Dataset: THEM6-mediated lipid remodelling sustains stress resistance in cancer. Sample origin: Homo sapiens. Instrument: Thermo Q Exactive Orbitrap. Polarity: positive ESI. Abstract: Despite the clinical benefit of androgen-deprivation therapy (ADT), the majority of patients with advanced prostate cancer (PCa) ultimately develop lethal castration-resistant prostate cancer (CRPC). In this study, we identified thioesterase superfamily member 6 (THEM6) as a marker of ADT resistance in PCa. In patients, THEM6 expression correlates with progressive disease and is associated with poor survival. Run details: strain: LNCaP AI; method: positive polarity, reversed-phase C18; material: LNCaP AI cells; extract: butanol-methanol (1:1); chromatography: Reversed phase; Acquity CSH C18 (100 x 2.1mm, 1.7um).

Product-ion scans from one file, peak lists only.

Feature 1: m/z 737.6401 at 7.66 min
(184.074; 100)

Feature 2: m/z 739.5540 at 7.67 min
(86.097; 2)  (184.073; 100)  (185.077; 11)  (739.552; 4)

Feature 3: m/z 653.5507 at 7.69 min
(57.070; 10)  (67.054; 10)  (71.086; 14)  (79.054; 8)  (81.070; 9)
(85.101; 9)  (91.054; 10)  (95.086; 16)  (105.070; 8)  (109.101; 10)
(131.085; 9)  (177.201; 6)  (291.692; 7)  (653.549; 100)

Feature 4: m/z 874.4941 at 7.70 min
(86.096; 11)  (113.940; 5)  (146.982; 38)  (175.789; 5)  (239.278; 8)
(364.886; 7)  (554.570; 6)  (571.471; 42)  (695.462; 57)  (754.536; 100)

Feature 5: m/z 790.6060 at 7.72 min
(184.073; 100)  (732.553; 11)

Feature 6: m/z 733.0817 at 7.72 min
(86.096; 2)  (184.073; 100)  (185.077; 5)

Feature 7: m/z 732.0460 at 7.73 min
(184.073; 100)

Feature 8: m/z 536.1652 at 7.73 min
(73.047; 6)  (149.045; 20)  (167.056; 14)  (223.064; 6)  (239.094; 7)
(264.269; 3)  (281.051; 19)  (299.062; 100)  (341.018; 2)  (344.977; 8)
(359.028; 10)  (415.037; 25)  (503.108; 8)

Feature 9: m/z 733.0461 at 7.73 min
(86.096; 2)  (184.073; 100)  (185.077; 4)

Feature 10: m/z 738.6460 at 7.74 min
(184.074; 100)

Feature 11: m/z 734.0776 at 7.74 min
(86.096; 2)  (184.073; 100)  (185.077; 16)

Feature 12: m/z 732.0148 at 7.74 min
(184.073; 100)
